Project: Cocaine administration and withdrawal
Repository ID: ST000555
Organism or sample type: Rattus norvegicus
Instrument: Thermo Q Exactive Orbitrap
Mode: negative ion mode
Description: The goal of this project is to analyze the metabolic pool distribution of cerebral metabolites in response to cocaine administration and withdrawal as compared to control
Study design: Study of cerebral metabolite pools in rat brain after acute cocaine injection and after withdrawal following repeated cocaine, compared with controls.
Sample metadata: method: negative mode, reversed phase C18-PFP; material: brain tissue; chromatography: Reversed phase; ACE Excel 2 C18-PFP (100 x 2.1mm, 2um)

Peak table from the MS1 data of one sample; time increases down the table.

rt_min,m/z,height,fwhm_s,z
5.31,377.3,1.6e4,2,-
5.31,759.4,1.5e4,3,-
5.31,713.0,1.2e4,2,-
5.31,915.5,9.8e3,3,-
5.31,675.0,3.4e4,3,-
5.31,661.3,3.3e4,2,-
5.31,591.3,3.0e4,4,-
5.31,648.5,2.8e4,1,-
5.31,631.5,2.3e4,1,-
5.31,151.1,2.1e4,3,-
5.31,733.6,2.0e4,3,-
5.31,961.0,1.9e4,3,-
5.31,318.9,1.7e4,3,-
5.31,340.3,1.5e4,3,-
5.31,900.6,1.2e4,3,-
5.31,508.5,1.1e4,3,-
5.31,431.5,1.0e4,3,-
5.31,487.4,9.3e3,2,-
5.32,343.3,4.0e4,3,-
5.32,889.2,3.5e4,4,-
5.32,284.4,3.0e4,3,-
5.32,946.5,2.5e4,4,-
5.32,390.2,2.2e4,2,-
5.32,650.2,2.1e4,3,-
5.32,683.0,1.9e4,4,-
5.32,679.3,1.8e4,1,-
5.32,845.3,1.6e4,3,-
5.32,419.4,1.6e4,5,-
5.32,810.3,1.3e4,2,-
5.32,919.4,1.2e4,4,-
5.33,988.5,2.5e4,2,-
5.33,673.6,2.2e4,7,-
5.33,849.7,1.0e4,5,-
5.33,599.3,4.1e4,2,-
5.33,746.9,3.7e4,2,-
5.33,645.7,3.7e4,2,-
5.33,878.4,3.6e4,3,-
5.33,901.4,3.5e4,6,-
5.33,943.4,3.2e4,4,-
5.33,285.3,3.1e4,6,-
5.33,834.6,2.8e4,3,-
5.33,806.2,1.9e4,3,-
5.33,864.3,1.1e4,5,-
5.34,289.3,3.9e4,4,-
5.34,566.5,3.7e4,3,-
5.34,790.8,3.6e4,2,1
5.34,403.1,2.8e4,2,-
5.34,286.3,2.5e4,3,-
5.34,574.1,2.4e4,3,-
5.34,367.2,2.3e4,4,-
5.34,844.9,2.0e4,2,-
5.34,290.2,1.9e4,2,-
5.34,143.2,1.9e4,2,-
5.35,271.3,3.8e4,4,-
5.35,684.4,3.7e4,2,-
5.35,411.4,3.5e4,4,-
5.35,700.2,3.0e4,3,-
5.35,128.9,2.8e4,3,-
5.35,573.2,2.8e4,2,-
5.35,773.7,2.5e4,3,-
5.35,654.1,2.0e4,5,-
5.35,917.2,1.9e4,6,-
5.35,387.8,1.9e4,3,-
5.35,459.3,1.9e4,2,-
5.35,513.5,1.6e4,4,-
5.35,430.4,9.8e3,4,-
5.35,677.1,3.8e4,3,-
5.35,641.3,3.7e4,4,-
5.35,902.9,3.5e4,3,-
5.35,366.6,3.2e4,2,-
5.35,871.4,2.3e4,2,-
5.35,725.7,2.0e4,4,-
5.35,352.4,1.8e4,2,-
5.35,920.4,1.8e4,4,-
5.36,876.7,3.9e4,3,-
5.36,921.3,3.4e4,4,-
5.36,560.4,3.0e4,2,-
5.36,660.8,2.8e4,3,-
5.36,270.4,2.4e4,4,-
5.36,93.1,8.8e3,3,-
5.36,422.8,1.8e4,3,-
5.36,433.4,1.5e4,1,-
5.36,211.1,9.6e3,3,-
5.37,391.4,3.1e4,3,-
5.37,292.3,2.8e4,2,-
5.37,392.6,2.7e4,6,-
5.37,810.8,2.2e4,4,-
5.38,655.2,4.1e4,3,-
5.38,647.5,3.9e4,3,-
5.38,955.9,3.2e4,3,-
5.38,773.0,3.0e4,3,-
5.38,342.2,2.2e4,2,-
5.38,719.6,1.9e4,3,-
5.38,372.8,1.9e4,3,-
5.38,809.2,1.7e4,2,-
5.38,85.1,1.2e4,3,-
5.38,725.1,3.1e4,2,-
5.38,691.4,3.1e4,3,-
5.38,749.0,2.8e4,2,-
5.38,347.2,2.5e4,3,-
5.38,564.5,1.7e4,3,-
5.38,731.1,1.4e4,4,-
5.38,549.4,7.6e3,3,-
5.39,377.3,3.6e4,3,-
5.39,472.2,3.3e4,3,-
5.39,707.9,3.1e4,2,-
5.39,670.9,2.2e4,3,-
5.39,121.0,1.4e4,4,-
5.39,145.1,1.2e4,4,-
5.39,491.2,1.1e4,3,-
5.39,185.2,8.2e3,4,-
5.40,940.8,3.7e4,2,-
5.40,760.5,3.4e4,3,-
5.40,599.5,3.1e4,1,-
5.40,359.4,2.5e4,7,-
5.40,667.6,2.3e4,4,-
5.40,915.4,2.2e4,2,-
5.40,965.0,1.8e4,2,-
5.40,314.4,1.7e4,3,-
5.40,904.9,1.7e4,2,-
5.40,441.4,1.7e4,2,-
5.40,680.5,1.5e4,4,-
5.40,774.9,3.5e4,1,-
5.40,715.7,3.4e4,5,-
5.40,746.4,1.6e4,3,-
5.40,478.3,1.6e4,2,-
5.40,773.8,1.1e4,3,-
5.41,417.3,2.7e4,1,-
5.42,873.6,4.0e4,5,-
5.42,775.5,2.3e4,3,-
5.42,526.1,2.0e4,2,-
5.42,499.4,3.5e4,3,-
5.42,519.4,3.0e4,2,-
5.42,400.7,2.5e4,4,-
5.42,655.2,2.5e4,2,-
5.42,394.8,2.3e4,3,-
5.42,855.4,2.3e4,2,-
5.42,822.3,2.3e4,3,-
5.42,311.2,2.0e4,3,-
5.42,173.0,1.9e4,2,-
5.43,637.3,3.8e4,4,-
5.43,157.2,2.8e4,5,-
5.43,183.3,1.3e4,6,-
5.43,316.6,9.6e3,2,-
5.44,699.4,3.3e4,2,-
5.44,758.5,2.4e4,3,-
5.44,869.2,2.1e4,2,-
5.44,517.3,4.1e4,3,-
5.44,513.6,3.8e4,5,-
5.44,390.2,2.5e4,3,-
5.45,398.6,2.0e4,5,-
5.46,461.3,2.7e4,3,-
5.46,363.2,2.6e4,2,-
5.46,439.4,3.9e4,2,-
5.46,616.1,3.8e4,3,-
5.46,459.4,3.1e4,3,-
5.46,115.1,2.1e4,4,-
5.46,896.4,1.9e4,3,-
5.47,891.4,4.1e4,7,-
5.47,409.4,2.5e4,9,-
5.47,839.8,2.2e4,3,-
5.47,955.3,2.1e4,3,-
5.47,791.5,1.8e4,2,-
5.47,879.6,1.7e4,5,-
5.48,728.5,3.4e4,4,-
5.48,213.1,3.1e4,6,-
5.48,566.6,3.0e4,4,-
5.48,429.0,2.9e4,1,-
5.48,349.3,2.8e4,1,-
5.48,894.2,2.6e4,3,-
5.48,442.9,2.4e4,2,-
5.48,766.3,2.0e4,2,-
5.48,215.1,1.5e4,3,-
5.48,685.9,3.9e4,3,-
5.48,821.7,2.1e4,5,-
5.48,448.8,1.8e4,5,-
5.49,415.1,3.8e4,4,-
5.49,601.0,3.7e4,1,-
5.49,636.2,2.9e4,2,-
5.49,527.1,2.7e4,3,-
5.49,677.1,2.0e4,1,-
5.49,929.2,1.5e4,3,-
5.49,95.0,9.7e3,3,-
5.50,849.7,3.8e4,3,-
5.50,873.2,3.0e4,4,-
5.50,383.4,2.3e4,4,-
5.50,377.2,2.1e4,3,-
5.50,427.1,2.1e4,2,-
5.50,638.9,1.3e4,4,-
5.50,480.4,1.1e4,2,-
5.50,299.3,2.5e4,3,-
5.50,903.4,2.4e4,4,-
5.50,620.8,2.3e4,2,-
5.50,171.2,1.9e4,2,-
5.50,661.7,1.9e4,3,-
5.50,631.9,1.9e4,3,-
5.50,885.9,1.6e4,5,-
5.50,291.3,1.5e4,2,-
5.50,773.6,1.0e4,3,-
5.50,623.8,8.8e3,3,-
